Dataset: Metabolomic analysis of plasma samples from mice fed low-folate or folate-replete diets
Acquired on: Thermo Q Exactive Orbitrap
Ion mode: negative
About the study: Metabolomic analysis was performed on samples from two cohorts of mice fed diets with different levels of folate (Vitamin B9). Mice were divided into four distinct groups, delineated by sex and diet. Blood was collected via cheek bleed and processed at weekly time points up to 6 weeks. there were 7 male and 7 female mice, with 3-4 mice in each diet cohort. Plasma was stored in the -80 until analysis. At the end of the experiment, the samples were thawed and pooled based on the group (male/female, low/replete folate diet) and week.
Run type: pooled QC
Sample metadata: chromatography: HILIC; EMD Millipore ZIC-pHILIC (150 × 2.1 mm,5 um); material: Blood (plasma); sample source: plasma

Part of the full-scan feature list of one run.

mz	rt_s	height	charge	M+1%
110.976	279	2.4e5	-	-
256.156	279	4.1e4	-	-
202.073	279	3.9e4	-	-
322.078	279	3.3e4	-	-
155.002	280	4.8e4	-	-
189.005	280	3.6e4	-	-
99.009	280	3.4e4	-	-
164.058	280	2.4e4	-	-
385.166	281	3.8e4	-	-
240.086	281	2.5e4	-	-
399.059	281	2.5e4	-	-
115.071	283	1.6e5	-	-
117.020	283	1.5e5	-	-
149.046	283	3.2e4	-	-
225.077	283	2.3e4	-	-
223.077	284	2.9e4	-	-
221.031	285	9.2e4	-	-
293.116	285	3.4e4	-	-
166.062	285	3.0e4	-	-
129.020	286	5.1e4	-	-
392.070	286	4.9e4	-	-
472.974	286	4.6e4	-	-
93.002	286	4.5e4	-	-
394.997	286	2.4e4	-	-
400.056	287	8.1e4	-	-
222.992	287	7.3e4	-	-
114.020	287	4.6e4	-	-
145.051	287	3.7e4	-	-
110.036	289	2.6e4	-	-
160.062	290	5.8e4	-	-
334.028	291	3.7e4	-	-
174.056	291	3.1e4	-	-
218.997	292	1.1e5	-	-
147.067	292	5.5e4	-	-
314.888	292	2.5e4	-	-
125.900	295	1.2e5	-	-
410.043	296	2.5e4	-	-
340.034	298	4.2e4	-	-
334.898	298	3.0e4	-	-
256.920	300	3.2e4	-	-
164.079	300	3.0e4	-	-
88.041	300	2.9e4	-	-
424.018	300	2.3e4	-	-
227.129	300	2.2e4	-	-
84.951	301	8.8e4	-	-
327.025	301	6.1e4	-	-
445.983	301	2.3e4	-	-
147.046	302	2.3e5	1	8
351.134	302	1.5e5	-	-
243.063	302	1.5e5	-	-
408.142	302	1.3e5	1	24
204.065	302	7.4e4	-	-
375.160	302	6.7e4	-	-
416.015	302	4.3e4	-	-
265.045	302	3.9e4	-	-
502.991	302	2.8e4	-	-
887.565	302	2.6e4	-	-
398.005	302	2.3e4	-	-
425.014	303	7.5e4	-	-
418.169	303	6.0e4	-	-
214.092	303	4.3e4	-	-
411.124	303	3.3e4	-	-
130.051	304	6.8e4	-	-
173.096	306	1.7e5	-	-
361.161	306	1.4e5	-	-
156.076	306	8.3e4	-	-
371.188	306	3.4e4	-	-
164.066	306	3.1e4	-	-
352.137	306	3.1e4	-	-
417.962	306	3.0e4	-	-
425.121	306	2.3e4	-	-
168.014	307	8.0e4	-	-
135.045	307	7.9e4	-	-
410.158	307	3.9e4	-	-
267.060	307	3.3e4	-	-
175.025	307	3.3e4	-	-
348.065	308	2.5e5	-	-
167.022	308	7.5e4	-	-
79.957	308	6.5e4	-	-
167.054	308	3.2e4	-	-
355.017	309	8.6e4	-	-
163.041	309	5.0e4	-	-
264.001	309	4.5e4	-	-
174.041	309	2.7e4	-	-
420.185	309	2.4e4	-	-
245.078	310	1.8e5	1	10
363.003	310	4.5e4	-	-
427.030	310	2.6e4	-	-
84.009	312	3.0e4	-	-
385.188	312	2.7e4	-	-
349.065	312	2.5e4	-	-
144.067	313	2.5e4	-	-
167.035	314	3.4e4	-	-
244.120	314	2.7e4	-	-
135.067	315	1.1e5	-	-
158.083	316	1.5e5	-	-
239.040	316	4.0e4	-	-
104.044	319	4.7e4	-	-
317.018	319	3.5e4	-	-
206.950	319	3.2e4	-	-
123.045	319	3.1e4	-	-
172.993	319	2.8e4	-	-
159.030	319	2.3e4	-	-
269.067	320	1.6e5	1	13
142.051	320	7.1e4	-	-
412.092	320	2.2e4	-	-
208.935	321	3.5e4	-	-
326.125	321	3.1e4	-	-
443.033	321	2.7e4	-	-
91.040	322	2.2e5	-	-
310.903	322	8.4e4	-	-
343.064	322	6.0e4	-	-
226.084	322	5.4e4	-	-
114.902	322	3.3e4	-	-
215.129	322	2.8e4	-	-
293.891	322	2.5e4	-	-
117.037	324	6.6e4	-	-
220.977	324	3.7e4	-	-
420.856	324	3.2e4	-	-
412.075	324	2.4e4	-	-
476.840	324	2.4e4	-	-
135.945	325	7.0e4	-	-
395.870	325	4.0e4	-	-
133.051	325	3.9e4	-	-
155.083	325	2.4e4	-	-
396.866	326	1.3e5	-	-
263.024	326	6.2e4	-	-
135.032	326	3.6e4	-	-
185.869	326	3.2e4	-	-
390.950	326	2.3e4	-	-
203.869	327	6.1e4	-	-
110.025	327	4.4e4	-	-
187.867	327	2.3e4	-	-
253.120	328	7.0e4	-	-
467.142	328	6.1e4	-	-
459.294	330	2.4e4	-	-
150.023	330	2.3e4	-	-
292.892	331	1.4e5	-	-
474.843	331	1.1e5	1	38
436.859	331	3.4e4	-	-
141.003	331	3.1e4	-	-
168.059	331	2.6e4	-	-
370.870	332	5.3e4	-	-
180.034	332	4.4e4	-	-
166.062	332	3.4e4	-	-
199.073	332	3.1e4	-	-
473.847	332	3.0e4	-	-
294.889	332	2.7e4	-	-
303.766	332	2.3e4	-	-
397.866	333	4.5e4	-	-
336.073	333	3.4e4	-	-
411.091	334	1.1e5	-	-
228.932	334	5.4e4	-	-
116.035	334	3.2e4	-	-
194.119	334	2.8e4	-	-
336.871	334	2.5e4	-	-
244.906	334	2.4e4	-	-
283.802	334	2.3e4	-	-
225.796	336	1.2e5	-	-
317.052	336	5.9e4	-	-
156.955	336	4.5e4	-	-
227.093	336	4.4e4	-	-
130.082	336	3.7e4	-	-
202.109	336	3.7e4	-	-
94.978	336	3.2e4	-	-
166.047	336	2.7e4	-	-
462.855	336	2.7e4	-	-
421.009	336	2.7e4	-	-
284.126	336	2.6e4	-	-
358.881	337	1.1e5	-	-
419.012	337	7.7e4	-	-
398.874	337	3.7e4	-	-
279.164	337	3.7e4	-	-
167.054	337	3.1e4	-	-
122.073	337	2.7e4	-	-
632.175	337	2.4e4	-	-
398.863	337	2.2e4	-	-
160.062	338	1.7e5	-	-
125.900	338	1.6e5	-	-
190.051	338	5.6e4	-	-
381.043	338	3.9e4	-	-
221.183	338	3.8e4	-	-
461.161	338	3.8e4	-	-
154.051	338	2.3e4	-	-
444.941	339	1.1e5	-	-
103.015	339	7.3e4	-	-
215.057	339	3.8e4	-	-
382.030	339	2.5e4	-	-
89.020	340	1.8e5	-	-
280.904	340	1.2e5	-	-
414.877	340	7.2e4	-	-
311.070	340	6.3e4	-	-
89.014	340	6.2e4	-	-
130.093	340	6.1e4	-	-
276.044	340	5.0e4	-	-
239.112	340	4.1e4	-	-
144.046	340	3.9e4	-	-
366.036	340	3.2e4	-	-
189.077	340	2.4e4	-	-
223.799	342	2.5e5	-	-
